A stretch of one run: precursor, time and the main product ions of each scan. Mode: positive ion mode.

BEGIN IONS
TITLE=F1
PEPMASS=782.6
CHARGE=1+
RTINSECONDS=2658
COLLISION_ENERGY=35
722.5 999
723.4 321
539.6 130
721.6 124
598.6 122
502.2 114
520.5 97
599.8 90
END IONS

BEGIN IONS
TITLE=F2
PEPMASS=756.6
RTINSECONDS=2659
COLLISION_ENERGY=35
599.5 999
END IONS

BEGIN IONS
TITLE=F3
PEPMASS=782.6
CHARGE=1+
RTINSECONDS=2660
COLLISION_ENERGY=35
722.4 999
723.4 367
502.5 95
598.7 69
721.2 63
599.4 62
539.6 57
598.0 50
520.4 41
END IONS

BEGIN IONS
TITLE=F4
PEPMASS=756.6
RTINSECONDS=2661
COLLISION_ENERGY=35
599.4 999
END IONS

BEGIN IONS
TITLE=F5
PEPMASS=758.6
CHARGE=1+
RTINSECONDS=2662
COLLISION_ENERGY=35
599.4 999
600.6 395
601.5 79
END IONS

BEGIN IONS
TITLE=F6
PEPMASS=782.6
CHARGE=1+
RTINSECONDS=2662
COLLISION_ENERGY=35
722.4 999
723.6 247
598.4 136
502.5 130
520.5 83
END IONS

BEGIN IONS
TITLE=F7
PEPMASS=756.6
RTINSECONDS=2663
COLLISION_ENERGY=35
599.5 999
END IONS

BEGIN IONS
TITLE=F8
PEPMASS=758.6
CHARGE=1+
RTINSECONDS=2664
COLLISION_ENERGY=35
599.5 999
600.5 398
601.6 120
END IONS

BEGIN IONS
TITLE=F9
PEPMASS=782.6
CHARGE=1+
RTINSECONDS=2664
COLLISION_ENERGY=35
722.4 999
723.5 200
598.6 116
502.6 92
721.3 73
520.5 57
END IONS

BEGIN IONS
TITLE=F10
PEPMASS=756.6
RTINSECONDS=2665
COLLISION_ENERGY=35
599.4 999
END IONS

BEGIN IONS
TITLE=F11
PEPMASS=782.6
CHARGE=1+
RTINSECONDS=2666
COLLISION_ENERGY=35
722.5 999
723.6 484
721.9 288
598.5 146
502.6 124
520.4 81
599.7 68
END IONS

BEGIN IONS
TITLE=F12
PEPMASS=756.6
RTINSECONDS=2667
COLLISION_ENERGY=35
599.5 999
END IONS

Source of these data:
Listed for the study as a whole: Medicago truncatula, blank sample
Mass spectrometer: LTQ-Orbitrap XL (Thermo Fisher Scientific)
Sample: tissue: shoot; treatment: Unlabeled; cultivar: Jemalong A17; organism: Medicago truncatula
Study: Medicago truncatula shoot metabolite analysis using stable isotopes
